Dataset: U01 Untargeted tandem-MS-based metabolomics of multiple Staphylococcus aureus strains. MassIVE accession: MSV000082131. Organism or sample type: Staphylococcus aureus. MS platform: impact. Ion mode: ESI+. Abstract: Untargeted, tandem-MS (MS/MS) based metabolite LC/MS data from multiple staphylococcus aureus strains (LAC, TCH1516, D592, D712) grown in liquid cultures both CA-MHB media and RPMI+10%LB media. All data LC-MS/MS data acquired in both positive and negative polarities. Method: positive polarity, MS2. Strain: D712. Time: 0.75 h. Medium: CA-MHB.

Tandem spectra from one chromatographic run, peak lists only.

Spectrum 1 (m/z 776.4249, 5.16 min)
(197.1288 13); (215.1389 13); (229.1551 14); (230.1133 20); (245.1137 100); (246.1179 12); (296.1961 15); (583.3251 33); (584.3232 14); (725.4221 18).

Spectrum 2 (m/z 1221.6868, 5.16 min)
(197.1283 8); (296.1957 8); (583.3236 18); (584.3306 6); (827.4280 61); (828.4315 24); (977.5808 15); (978.5807 10); (1025.5692 8); (1221.6851 100).

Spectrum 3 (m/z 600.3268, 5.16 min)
(169.1348 48); (183.1493 52); (212.1027 53); (217.1329 60); (229.1565 67); (245.1132 100); (263.1379 51); (329.1810 51); (337.2229 77); (365.2218 40).

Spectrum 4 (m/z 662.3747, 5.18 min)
(169.1319 43); (185.1646 49); (197.1256 29); (211.1447 20); (229.1549 100); (244.1309 35); (245.1163 90); (363.1775 21); (407.2016 22); (476.2588 27).

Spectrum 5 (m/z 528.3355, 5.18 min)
(110.0687 18); (120.0792 30); (155.0785 21); (183.1492 46); (211.1420 34); (215.1367 53); (223.1544 38); (229.1550 100); (230.1599 19); (251.1467 43).

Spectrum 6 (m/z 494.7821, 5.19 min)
(136.0753 100); (155.0804 45); (183.1485 58); (217.1375 83); (229.1562 45); (235.1494 45); (245.1331 62); (252.1400 41); (337.2249 49); (399.2061 50).

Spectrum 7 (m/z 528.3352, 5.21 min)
(110.0689 23); (120.0782 21); (155.0814 23); (183.1474 22); (215.1398 19); (223.1560 17); (229.1535 100); (245.1148 28); (251.1517 24); (504.2941 19).

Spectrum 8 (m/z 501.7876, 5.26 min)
(136.0742 46); (155.0809 29); (185.1643 53); (213.1606 27); (217.1332 46); (229.1543 100); (245.1296 39); (261.1231 17); (286.1766 24); (383.2296 34).

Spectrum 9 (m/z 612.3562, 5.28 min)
(171.1489 78); (199.1077 54); (199.1438 100); (227.1028 57); (229.1188 30); (245.1277 32); (342.1816 54); (344.1819 79); (455.2653 47); (583.3242 67).

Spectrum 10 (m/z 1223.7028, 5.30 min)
(455.2645 13); (583.3232 38); (584.3281 14); (752.4676 18); (880.5278 57); (881.5326 29); (926.4977 85); (927.5008 42); (928.5004 10); (1223.7007 100).

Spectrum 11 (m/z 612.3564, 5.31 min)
(171.1483 83); (199.1075 51); (199.1441 100); (227.1029 62); (229.1186 32); (245.1278 41); (342.1814 53); (344.1828 74); (455.2652 53); (583.3232 74).

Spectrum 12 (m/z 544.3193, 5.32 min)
(110.0697 43); (116.0698 82); (127.0856 75); (155.0815 100); (183.1490 46); (211.1449 37); (229.1554 68); (348.2014 61); (392.2281 40); (461.2917 30).

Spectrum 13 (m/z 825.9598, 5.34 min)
(199.1080 20); (227.1023 55); (230.1150 38); (296.1961 29); (331.1613 22); (344.1817 100); (345.1844 20); (583.3248 54); (707.4068 22); (725.4188 44).

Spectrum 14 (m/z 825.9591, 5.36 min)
(199.1074 23); (227.1029 44); (230.1138 30); (296.1971 27); (344.1817 100); (583.3233 51); (584.3267 19); (626.3503 18); (707.4074 23); (725.4192 43).

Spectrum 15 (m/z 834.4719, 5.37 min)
(227.1025 33); (230.1140 44); (296.1978 26); (331.1607 27); (344.1817 100); (345.1835 23); (583.3234 44); (626.3499 19); (707.4078 20); (725.4178 49).

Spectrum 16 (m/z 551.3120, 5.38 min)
(169.1340 72); (197.1284 85); (217.1332 100); (227.1024 63); (229.1546 100); (230.1142 99); (245.1302 80); (296.1975 59); (342.1796 63); (455.2630 82).

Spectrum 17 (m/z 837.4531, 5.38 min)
(199.1068 16); (227.1028 37); (230.1140 54); (296.1960 23); (331.1621 29); (344.1824 100); (345.1839 19); (583.3229 35); (725.4207 35); (726.4228 17).

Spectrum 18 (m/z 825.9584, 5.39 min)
(199.1068 22); (227.1027 46); (230.1142 34); (296.1963 26); (331.1617 23); (344.1819 100); (583.3235 52); (584.3276 20); (707.4115 22); (725.4188 40).

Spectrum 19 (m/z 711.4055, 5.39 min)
(199.1071 35); (227.1026 51); (229.1183 20); (298.1765 24); (344.1820 100); (345.1855 18); (397.2452 32); (455.2656 18); (496.3131 31); (583.3239 37).

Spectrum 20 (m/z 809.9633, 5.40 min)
(200.1388 5); (229.1543 5); (263.1391 35); (264.1442 6); (308.1986 4); (360.1924 100); (361.1952 21); (409.2486 3); (459.2642 3); (638.3519 7).

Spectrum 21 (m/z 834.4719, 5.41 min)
(227.1024 47); (229.1518 22); (230.1142 54); (244.1291 36); (331.1605 23); (344.1816 100); (345.1876 24); (583.3265 51); (707.4097 26); (725.4221 36).

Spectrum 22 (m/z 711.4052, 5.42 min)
(199.1075 48); (227.1029 62); (229.1176 26); (298.1771 32); (344.1821 100); (345.1859 20); (397.2452 39); (455.2663 22); (496.3141 35); (583.3254 37).

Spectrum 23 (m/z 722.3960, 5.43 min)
(197.1280 25); (199.1078 62); (227.1006 37); (229.1560 27); (230.1146 31); (298.1761 59); (344.1833 100); (397.2440 50); (496.3132 34); (583.3220 27).

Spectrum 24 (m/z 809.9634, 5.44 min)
(197.1288 4); (200.1382 8); (228.1350 4); (263.1388 40); (264.1424 7); (308.1966 5); (360.1920 100); (361.1960 24); (409.2435 4); (638.3512 7).

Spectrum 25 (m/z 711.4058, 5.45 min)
(199.1078 61); (227.1044 68); (229.1207 27); (229.1550 44); (298.1759 29); (342.1812 25); (344.1811 100); (397.2413 39); (496.3171 30); (583.3226 48).

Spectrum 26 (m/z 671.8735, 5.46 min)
(169.1333 85); (197.1283 98); (199.1066 34); (227.1033 57); (229.1168 31); (229.1567 45); (296.1983 63); (344.1820 100); (345.1826 46); (395.2635 40).

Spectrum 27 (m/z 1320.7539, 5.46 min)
(296.1932 9); (395.2687 10); (455.2660 11); (583.3232 24); (849.5262 14); (926.4966 55); (927.5013 43); (977.5847 20); (1025.5651 9); (1320.7562 100).

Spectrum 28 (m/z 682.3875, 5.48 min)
(197.1277 17); (226.1200 20); (263.1394 67); (264.1411 15); (296.1982 19); (340.1599 29); (360.1913 100); (361.1957 25); (453.2447 29); (653.3573 19).

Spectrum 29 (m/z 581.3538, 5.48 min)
(136.0762 21); (183.1477 16); (211.1451 20); (217.1301 14); (229.1529 100); (235.1402 17); (251.1506 18); (348.2037 23); (392.2260 15); (461.2839 20).

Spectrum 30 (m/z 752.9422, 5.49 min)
(211.1445 9); (229.1538 46); (263.1405 47); (286.1772 10); (360.1917 100); (361.1952 27); (383.2309 29); (431.2290 8); (638.3528 13); (751.4271 8).

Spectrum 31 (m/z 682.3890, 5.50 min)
(197.1275 18); (226.1187 20); (229.1539 14); (263.1399 78); (296.1954 13); (340.1604 21); (360.1919 100); (361.1951 22); (453.2440 24); (638.3506 13).

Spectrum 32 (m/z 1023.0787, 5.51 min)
(263.1385 19); (340.1632 7); (360.1918 100); (361.1964 27); (453.2462 6); (459.2605 4); (635.3546 4); (636.3405 4); (653.3617 13); (654.3624 4).

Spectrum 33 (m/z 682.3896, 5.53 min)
(169.1322 11); (173.1282 19); (197.1294 15); (226.1186 14); (230.1126 16); (263.1391 65); (340.1649 26); (360.1918 100); (361.1955 24); (453.2451 31).

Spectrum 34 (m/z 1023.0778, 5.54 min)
(263.1390 20); (340.1614 4); (360.1918 100); (361.1950 23); (362.1987 3); (453.2458 8); (459.2584 6); (635.3465 4); (653.3582 15); (654.3626 4).

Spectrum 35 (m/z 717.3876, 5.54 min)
(169.1331 28); (245.1143 100); (310.1406 19); (342.1815 20); (381.2137 26); (409.2083 63); (455.2632 27); (508.2739 36); (583.3240 48); (584.3273 20).

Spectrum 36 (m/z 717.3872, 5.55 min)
(169.1342 26); (229.1533 18); (245.1135 100); (310.1400 27); (342.1821 16); (381.2134 27); (409.2076 50); (455.2658 22); (508.2764 33); (583.3229 50).

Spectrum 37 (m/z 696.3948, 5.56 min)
(200.1404 47); (228.1344 14); (245.1136 100); (246.1158 13); (263.1397 14); (342.1818 21); (455.2613 22); (583.3253 47); (584.3271 16); (638.3530 17).

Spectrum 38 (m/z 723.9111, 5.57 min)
(136.0737 60); (211.1408 46); (217.1338 99); (229.1539 100); (235.1447 70); (245.1200 74); (263.1378 48); (360.1893 41); (592.8448 58); (615.3608 49).

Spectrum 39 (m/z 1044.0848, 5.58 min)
(245.1132 100); (246.1162 14); (342.1806 8); (355.1607 8); (455.2649 10); (583.3244 33); (584.3260 12); (827.4282 42); (828.4307 23); (1032.6079 9).

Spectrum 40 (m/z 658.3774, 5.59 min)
(183.1481 11); (197.1304 12); (217.1343 14); (245.1139 100); (342.1802 25); (427.2715 15); (455.2608 19); (472.2903 12); (583.3207 34); (584.3290 12).

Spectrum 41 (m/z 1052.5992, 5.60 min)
(200.1383 8); (245.1136 100); (246.1168 11); (373.1727 9); (583.3236 31); (584.3267 11); (827.4309 43); (828.4307 20); (941.0087 19); (941.5123 16).

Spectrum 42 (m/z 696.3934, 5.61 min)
(200.1393 50); (217.1344 11); (228.1340 13); (245.1139 100); (246.1178 12); (342.1826 20); (455.2652 18); (583.3239 33); (584.3274 11); (638.3505 17).

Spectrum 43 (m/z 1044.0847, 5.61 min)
(245.1132 100); (246.1166 11); (342.1817 7); (355.1616 7); (455.2652 8); (583.3243 32); (584.3278 12); (827.4295 43); (828.4317 20); (1032.6097 8).

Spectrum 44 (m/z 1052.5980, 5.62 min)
(200.1398 9); (245.1136 100); (246.1181 10); (583.3214 30); (584.3315 10); (827.4278 38); (828.4329 20); (941.0099 18); (941.5099 18); (942.0120 9).

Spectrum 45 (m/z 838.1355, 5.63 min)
(245.1139 100); (340.1622 16); (342.1805 12); (453.2445 17); (455.2639 13); (583.3249 34); (584.3265 12); (653.3601 20); (821.4193 16); (827.4291 15).

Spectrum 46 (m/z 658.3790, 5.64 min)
(120.0792 17); (188.0698 31); (217.1327 28); (245.1141 100); (246.1175 23); (342.1793 27); (427.2700 18); (455.2627 33); (583.3256 47); (638.3475 16).

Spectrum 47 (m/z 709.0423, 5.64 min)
(155.1201 13); (183.1101 13); (183.1481 18); (200.1387 100); (228.1349 15); (229.1516 14); (245.1143 28); (632.9974 36); (633.3362 28); (633.6674 23).

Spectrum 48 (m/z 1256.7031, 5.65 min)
(245.1135 73); (373.1726 12); (453.2459 14); (583.3243 50); (584.3254 19); (653.3633 44); (654.3674 17); (827.4301 100); (828.4319 47); (829.4354 11).

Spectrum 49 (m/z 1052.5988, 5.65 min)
(200.1415 8); (245.1135 100); (246.1162 12); (355.1645 9); (455.2642 10); (583.3250 31); (827.4299 39); (828.4327 22); (941.0075 16); (941.5186 19).

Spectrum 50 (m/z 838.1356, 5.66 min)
(245.1136 100); (246.1160 13); (340.1623 18); (342.1817 14); (453.2434 15); (455.2654 14); (583.3222 35); (584.3264 12); (653.3624 14); (827.4258 15).

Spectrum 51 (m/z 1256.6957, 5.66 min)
(245.1134 78); (373.1735 12); (453.2466 15); (583.3253 49); (584.3266 16); (635.3519 14); (653.3622 46); (654.3661 16); (827.4286 100); (828.4338 45).

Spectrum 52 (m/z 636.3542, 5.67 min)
(183.1476 47); (199.1113 35); (211.1448 54); (217.1348 76); (227.1023 89); (245.1274 59); (340.1622 39); (342.1794 34); (344.1828 100); (583.3226 37).

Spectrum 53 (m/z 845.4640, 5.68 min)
(245.1139 100); (246.1150 12); (340.1629 20); (453.2465 21); (455.2659 17); (583.3248 34); (584.3256 14); (653.3593 19); (827.4320 14); (843.3998 86).

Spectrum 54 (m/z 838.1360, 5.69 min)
(245.1136 100); (246.1161 13); (340.1619 15); (342.1813 13); (453.2465 13); (455.2632 15); (583.3221 33); (653.3596 15); (821.4188 12); (827.4327 14).

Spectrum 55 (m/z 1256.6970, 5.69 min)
(245.1130 76); (373.1711 11); (583.3232 49); (584.3254 19); (653.3618 33); (654.3668 13); (827.4287 100); (828.4318 37); (829.4346 11); (1032.6027 12).

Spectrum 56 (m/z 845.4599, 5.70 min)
(229.1536 13); (245.1132 100); (340.1627 10); (453.2451 13); (455.2623 11); (583.3210 31); (584.3262 11); (653.3597 19); (827.4310 15); (843.3994 83).

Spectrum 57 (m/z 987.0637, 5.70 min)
(245.1133 100); (246.1147 12); (342.1819 11); (355.1612 8); (373.1714 7); (472.2911 7); (583.3231 33); (584.3231 12); (827.4314 27); (828.4291 14).

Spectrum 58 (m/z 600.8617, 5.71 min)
(116.0704 11); (155.0801 25); (183.1477 15); (223.1558 14); (229.1547 100); (230.1600 11); (251.1515 18); (279.1427 12); (348.2026 17); (461.2880 19).

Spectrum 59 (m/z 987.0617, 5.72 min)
(245.1124 100); (246.1164 15); (342.1831 10); (373.1731 11); (455.2647 11); (583.3201 33); (584.3273 16); (827.4307 27); (828.4299 12); (984.4751 9).

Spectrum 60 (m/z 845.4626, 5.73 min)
(229.1540 23); (245.1137 100); (340.1615 13); (344.1844 12); (453.2414 16); (583.3271 20); (584.3265 12); (653.3638 17); (749.4337 13); (843.4001 74).

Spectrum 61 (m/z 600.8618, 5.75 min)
(127.0842 13); (155.0799 21); (183.1487 19); (211.1433 11); (229.1547 100); (230.1593 12); (245.1282 11); (348.2038 14); (383.2262 10); (461.2840 16).

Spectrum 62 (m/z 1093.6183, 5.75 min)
(227.1034 19); (344.1818 100); (345.1842 19); (472.2426 9); (583.3219 25); (584.3311 9); (926.4946 52); (927.4972 26); (928.5007 9); (1032.6053 9).

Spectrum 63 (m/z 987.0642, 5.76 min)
(245.1143 100); (246.1178 11); (342.1794 12); (344.1843 10); (455.2655 11); (583.3237 30); (584.3278 17); (827.4317 26); (828.4315 18); (984.4889 13).

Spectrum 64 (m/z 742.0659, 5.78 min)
(155.1169 19); (183.1138 15); (183.1495 16); (200.1402 100); (201.1433 12); (228.1350 22); (344.1828 19); (666.0212 46); (666.3555 51); (666.6940 27).

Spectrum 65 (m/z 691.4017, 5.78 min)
(183.1472 28); (199.1068 56); (211.1452 33); (217.1351 30); (227.1015 37); (342.1828 48); (344.1818 73); (455.2653 33); (583.3231 100); (584.3288 37).

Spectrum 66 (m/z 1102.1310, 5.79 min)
(200.1401 8); (227.1022 21); (344.1819 100); (345.1854 18); (472.2433 8); (583.3231 25); (926.4989 41); (927.5018 22); (990.5456 14); (991.0528 12).

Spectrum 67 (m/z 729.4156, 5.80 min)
(199.1072 44); (200.1392 100); (227.1029 58); (228.1346 29); (342.1805 34); (344.1816 89); (455.2643 39); (583.3244 82); (584.3258 30); (638.3500 34).

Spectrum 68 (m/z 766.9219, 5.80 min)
(169.1331 39); (227.1021 39); (310.1400 30); (344.1823 88); (381.2140 46); (409.2084 100); (455.2654 29); (508.2765 76); (583.3237 77); (584.3265 26).

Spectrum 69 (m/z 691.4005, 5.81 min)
(199.1070 53); (227.1010 57); (229.1183 37); (245.1275 33); (342.1810 57); (344.1805 96); (455.2658 48); (472.2897 25); (583.3228 100); (638.3507 25).

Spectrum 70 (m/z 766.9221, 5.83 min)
(169.1325 46); (227.1029 53); (310.1396 46); (344.1808 80); (381.2139 40); (409.2087 100); (455.2649 31); (480.2819 27); (508.2762 67); (583.3237 79).

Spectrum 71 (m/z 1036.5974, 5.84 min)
(227.1034 24); (229.1184 8); (344.1814 100); (345.1862 18); (472.2373 7); (583.3221 30); (584.3304 12); (751.4316 7); (926.4958 31); (927.4980 17).

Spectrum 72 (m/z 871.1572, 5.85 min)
(199.1078 18); (227.1025 37); (340.1613 21); (342.1812 19); (344.1814 100); (345.1848 18); (453.2445 24); (455.2652 19); (583.3221 52); (653.3612 32).

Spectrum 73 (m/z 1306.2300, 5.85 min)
(227.1019 19); (344.1819 100); (345.1864 19); (472.2424 12); (583.3256 37); (653.3611 35); (654.3696 17); (926.4994 95); (927.5020 49); (928.5048 15).

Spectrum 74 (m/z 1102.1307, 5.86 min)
(227.1026 23); (344.1809 100); (345.1863 16); (583.3222 26); (926.4980 39); (927.4949 20); (990.5466 11); (991.0457 12); (1083.5413 17); (1084.5553 10).

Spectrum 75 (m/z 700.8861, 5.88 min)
(155.0795 38); (183.1493 31); (211.1436 37); (217.1341 20); (229.1550 100); (230.1558 17); (245.1262 21); (286.1774 30); (383.2289 61); (399.2029 18).

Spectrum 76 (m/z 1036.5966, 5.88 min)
(199.1056 8); (227.1039 23); (344.1825 100); (345.1860 24); (455.2644 8); (583.3259 31); (584.3272 11); (751.4306 9); (926.4977 35); (927.5031 18).

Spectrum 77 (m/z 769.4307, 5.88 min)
(183.1497 14); (211.1443 14); (229.1552 15); (245.1130 100); (246.1160 13); (342.1822 19); (344.1816 23); (583.3223 38); (584.3248 14); (710.4276 15).

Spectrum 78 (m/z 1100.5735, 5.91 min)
(227.1032 6); (337.2250 6); (344.1830 23); (365.2195 10); (583.3224 11); (926.4971 10); (1055.5488 6); (1083.5519 100); (1084.5560 59); (1085.5569 20).

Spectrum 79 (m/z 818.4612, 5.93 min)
(199.1057 15); (211.1446 21); (227.1023 44); (229.1194 18); (229.1523 23); (310.2136 16); (344.1835 100); (345.1874 23); (583.3232 33); (710.4274 22).

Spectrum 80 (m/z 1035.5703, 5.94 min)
(229.1531 17); (245.1138 100); (344.1810 29); (455.2688 18); (583.3264 42); (584.3271 23); (638.3530 18); (827.4333 44); (1032.6101 21); (1033.6038 18).

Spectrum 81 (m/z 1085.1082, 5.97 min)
(227.1011 16); (337.2221 19); (344.1822 73); (345.1891 17); (365.2176 23); (583.3244 28); (638.3492 20); (926.4991 23); (1032.6033 18); (1083.5547 100).

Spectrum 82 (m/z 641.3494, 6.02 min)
(199.1021 40); (227.1016 59); (229.1175 48); (326.1734 30); (342.1789 59); (344.1816 100); (345.1863 29); (455.2619 57); (583.3313 75); (584.3230 30).

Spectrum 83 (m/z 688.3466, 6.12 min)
(116.0694 14); (183.1489 51); (199.0757 17); (211.1445 41); (268.0737 27); (326.2056 26); (335.1499 100); (336.1545 19); (363.1437 66); (460.1991 20).

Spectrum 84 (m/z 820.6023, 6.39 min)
(87.0413 16); (89.0572 21); (131.0696 12); (133.0858 100); (175.1012 10); (177.1118 68); (221.1370 24); (371.2330 11); (635.3854 62); (820.5921 31).

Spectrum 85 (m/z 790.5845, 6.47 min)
(89.0605 15); (133.0840 100); (134.0894 9); (177.1119 75); (184.0734 9); (221.1407 15); (309.1848 11); (591.3594 56); (592.3555 20); (790.5824 46).

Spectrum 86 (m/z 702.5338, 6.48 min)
(133.0853 94); (177.1116 54); (223.0644 60); (285.0137 27); (299.0625 46); (355.0694 100); (356.0677 36); (359.0272 43); (429.0903 32); (503.3067 72).

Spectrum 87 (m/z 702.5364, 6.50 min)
(223.0641 41); (281.0510 24); (285.0118 23); (299.0629 37); (341.0186 26); (355.0703 100); (356.0714 33); (359.0293 33); (371.1026 28); (429.0868 24).

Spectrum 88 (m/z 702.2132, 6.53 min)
(223.0634 35); (266.9991 16); (281.0531 19); (285.0095 21); (299.0623 33); (341.0179 22); (355.0712 100); (356.0703 28); (359.0299 40); (429.0885 20).

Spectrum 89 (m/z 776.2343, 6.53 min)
(223.0634 38); (281.0516 27); (299.0627 40); (341.0174 21); (355.0695 100); (356.0700 28); (357.0696 24); (359.0284 31); (371.1025 42); (429.0874 30).

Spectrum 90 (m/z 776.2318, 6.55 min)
(223.0632 36); (281.0497 19); (299.0640 33); (341.0171 24); (355.0705 100); (356.0695 29); (359.0297 29); (371.1008 30); (372.1006 17); (429.0862 28).

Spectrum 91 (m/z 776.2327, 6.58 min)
(223.0641 23); (281.0515 22); (299.0613 38); (341.0180 19); (355.0697 100); (356.0708 28); (357.0674 16); (359.0323 24); (371.1020 32); (429.0881 20).

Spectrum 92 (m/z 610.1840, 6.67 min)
(149.0450 26); (221.0816 34); (239.0983 35); (267.0005 45); (285.0090 34); (300.0656 19); (310.3117 26); (355.0697 100); (356.0712 35); (400.9817 23).

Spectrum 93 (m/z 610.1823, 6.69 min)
(149.0431 25); (221.0867 23); (239.1012 15); (266.9969 25); (285.0065 30); (299.0645 26); (355.0703 100); (356.0683 24); (357.0689 19); (400.9822 14).

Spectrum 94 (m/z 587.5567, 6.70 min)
(107.0066 9); (171.0883 5); (198.1810 5); (200.0976 5); (244.0841 5); (279.1625 7); (586.0414 16); (587.5507 100).

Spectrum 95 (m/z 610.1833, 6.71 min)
(167.0543 23); (239.0975 36); (240.0949 29); (281.0526 31); (285.0115 32); (299.0605 37); (310.3098 28); (355.0702 100); (356.0719 30); (357.0685 24).

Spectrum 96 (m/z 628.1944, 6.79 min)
(223.0643 51); (225.0436 31); (267.0002 21); (281.0501 25); (285.0096 34); (299.0624 42); (341.0177 19); (355.0703 100); (356.0706 40); (371.0991 22).

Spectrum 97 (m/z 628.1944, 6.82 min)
(223.0635 58); (225.0446 29); (267.0004 24); (281.0505 24); (285.0089 48); (299.0628 35); (355.0701 100); (356.0693 28); (357.0691 20); (359.0287 28).

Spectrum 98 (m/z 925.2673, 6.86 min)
(223.0636 32); (281.0522 24); (285.0094 26); (355.0695 100); (356.0697 40); (357.0696 26); (359.0265 22); (371.1010 43); (429.0847 33); (430.0880 33).

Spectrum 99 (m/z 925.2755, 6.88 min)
(223.0620 16); (297.0833 22); (299.0616 33); (341.0152 23); (355.0721 100); (356.0726 33); (357.0693 15); (359.0271 33); (371.1017 39); (429.0865 35).

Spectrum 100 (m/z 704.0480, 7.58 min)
(136.0679 5); (187.0709 4); (191.0845 4); (391.9088 6); (453.9186 5); (454.9168 5); (602.0344 6); (644.0066 100); (645.0153 17); (648.3090 7).

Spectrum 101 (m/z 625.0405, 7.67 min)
(393.9723 2); (455.9862 3); (475.9949 3); (477.9905 4); (540.0061 11); (541.0094 2); (558.0167 4); (622.0284 100); (623.0322 28).

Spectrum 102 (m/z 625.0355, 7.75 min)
(393.9695 3); (455.9884 2); (475.9958 3); (477.9873 5); (540.0055 13); (541.0096 3); (558.0156 4); (622.0284 100); (623.0323 27).

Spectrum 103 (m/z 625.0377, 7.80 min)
(393.9734 3); (455.9876 3); (475.9967 3); (477.9900 5); (540.0059 12); (541.0079 3); (558.0164 3); (622.0297 100); (623.0322 31).

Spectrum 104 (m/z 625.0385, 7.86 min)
(393.9705 3); (413.9782 2); (455.9873 3); (475.9950 2); (477.9894 5); (540.0070 12); (541.0095 3); (558.0209 4); (622.0294 100); (623.0313 28).

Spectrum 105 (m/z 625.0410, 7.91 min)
(393.9692 3); (415.9719 2); (455.9866 3); (475.9941 3); (477.9893 5); (540.0065 13); (541.0099 3); (558.0164 4); (622.0295 100); (623.0317 28).

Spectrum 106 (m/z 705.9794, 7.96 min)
(282.1613 5); (403.9597 5); (528.8381 5); (529.0406 5); (602.0239 15); (622.0434 9); (644.0049 100); (645.0202 14); (685.3001 6); (705.9828 24).

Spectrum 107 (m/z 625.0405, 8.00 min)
(393.9721 3); (455.9886 2); (475.9944 3); (477.9893 5); (540.0063 10); (541.0099 3); (558.0173 4); (622.0283 100); (623.0319 29).

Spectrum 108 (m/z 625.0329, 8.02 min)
(393.9696 3); (413.9764 2); (455.9884 2); (475.9928 4); (477.9886 5); (540.0046 13); (541.0093 3); (558.0153 5); (622.0279 100); (623.0310 30).

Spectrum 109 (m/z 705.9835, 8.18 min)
(84.0786 4); (84.9109 3); (518.9827 4); (543.9022 4); (602.0392 9); (622.0320 7); (644.0077 100); (645.0149 15); (705.9772 34).

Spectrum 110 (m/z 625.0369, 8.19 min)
(393.9716 2); (415.9736 2); (455.9891 2); (475.9932 3); (477.9897 4); (540.0063 11); (541.0109 2); (558.0178 3); (622.0284 100); (623.0320 26).

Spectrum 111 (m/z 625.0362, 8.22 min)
(393.9702 3); (455.9870 3); (475.9945 2); (477.9897 5); (540.0057 12); (541.0084 3); (558.0176 4); (622.0288 100); (623.0327 27).

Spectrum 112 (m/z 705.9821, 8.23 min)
(345.9245 5); (391.9915 6); (535.9547 5); (554.0030 4); (602.0267 12); (624.0341 5); (644.0099 100); (645.0211 6); (646.0390 5); (705.9741 25).

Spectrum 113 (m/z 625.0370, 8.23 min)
(393.9700 3); (413.9778 2); (455.9869 2); (475.9955 3); (477.9893 4); (540.0067 12); (541.0110 2); (558.0184 4); (622.0296 100); (623.0328 28).

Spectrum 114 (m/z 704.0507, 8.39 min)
(162.9644 5); (176.0640 6); (238.8927 4); (494.0575 5); (602.0228 13); (644.0146 100); (645.0170 15); (657.2686 5).

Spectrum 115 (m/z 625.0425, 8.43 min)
(393.9717 3); (455.9869 2); (475.9942 3); (477.9901 4); (540.0045 11); (541.0109 3); (558.0181 4); (622.0289 100); (623.0314 31).

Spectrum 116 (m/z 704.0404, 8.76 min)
(162.0497 7); (184.9252 6); (323.9882 7); (358.8657 7); (602.0227 22); (622.0228 9); (637.9814 7); (644.0090 100); (645.0109 14); (685.9802 8).

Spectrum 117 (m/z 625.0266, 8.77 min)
(393.9724 3); (455.9893 2); (475.9937 3); (477.9893 5); (540.0054 12); (541.0079 3); (558.0170 5); (622.0290 100); (623.0311 28).

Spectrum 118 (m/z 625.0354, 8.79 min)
(331.9550 2); (393.9727 3); (455.9853 2); (475.9932 3); (477.9891 5); (540.0065 14); (541.0095 3); (558.0175 4); (622.0290 100); (623.0327 27).
